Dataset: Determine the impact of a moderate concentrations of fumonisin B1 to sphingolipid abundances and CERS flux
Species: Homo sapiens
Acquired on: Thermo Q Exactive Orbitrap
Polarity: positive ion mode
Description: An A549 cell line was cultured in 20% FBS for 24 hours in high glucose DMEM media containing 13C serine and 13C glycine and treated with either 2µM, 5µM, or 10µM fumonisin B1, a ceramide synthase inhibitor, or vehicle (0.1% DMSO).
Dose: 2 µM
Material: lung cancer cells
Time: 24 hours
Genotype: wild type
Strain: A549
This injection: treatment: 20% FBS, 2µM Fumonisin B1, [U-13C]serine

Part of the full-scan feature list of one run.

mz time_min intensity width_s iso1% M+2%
482.780 1.50 2.2e5 14 - -
588.630 1.50 1.7e5 12 - -
291.983 1.50 1.5e5 22 - -
614.671 1.50 1.5e5 12 - -
568.580 1.50 1.5e5 13 - -
305.157 1.50 1.4e5 25 - -
343.014 1.50 1.4e5 19 - -
220.910 1.50 1.8e6 18 - -
422.824 1.50 8.1e5 16 - -
476.789 1.50 6.6e5 15 - -
678.703 1.50 4.3e5 16 - -
616.751 1.50 3.2e5 16 - -
458.735 1.50 2.8e5 13 - -
450.665 1.50 2.8e5 12 - -
470.715 1.50 2.8e5 15 - -
224.904 1.50 2.7e5 18 - -
592.706 1.50 2.4e5 14 - -
352.801 1.50 2.2e5 14 - -
628.617 1.50 2.2e5 12 - -
612.674 1.50 1.9e5 14 - -
364.916 1.50 1.5e5 19 - -
502.830 1.51 1.2e6 17 - -
560.789 1.51 8.1e5 18 - -
618.748 1.51 6.0e5 16 - -
540.739 1.51 2.3e5 15 - -
492.763 1.51 2.3e5 14 - -
528.674 1.51 2.0e5 13 - -
610.677 1.51 1.7e5 16 - -
424.821 1.51 1.7e5 17 - -
586.633 1.51 1.4e5 13 - -
562.786 1.52 5.0e5 16 - -
620.744 1.52 4.8e5 16 - -
700.751 1.52 3.9e5 18 - -
676.706 1.52 3.7e5 16 - -
702.748 1.52 3.6e5 17 - -
294.842 1.52 3.6e5 17 - -
232.935 1.52 2.7e5 24 - -
414.754 1.52 2.5e5 15 - -
488.815 1.52 1.7e5 17 - -
282.862 1.53 5.5e5 18 - -
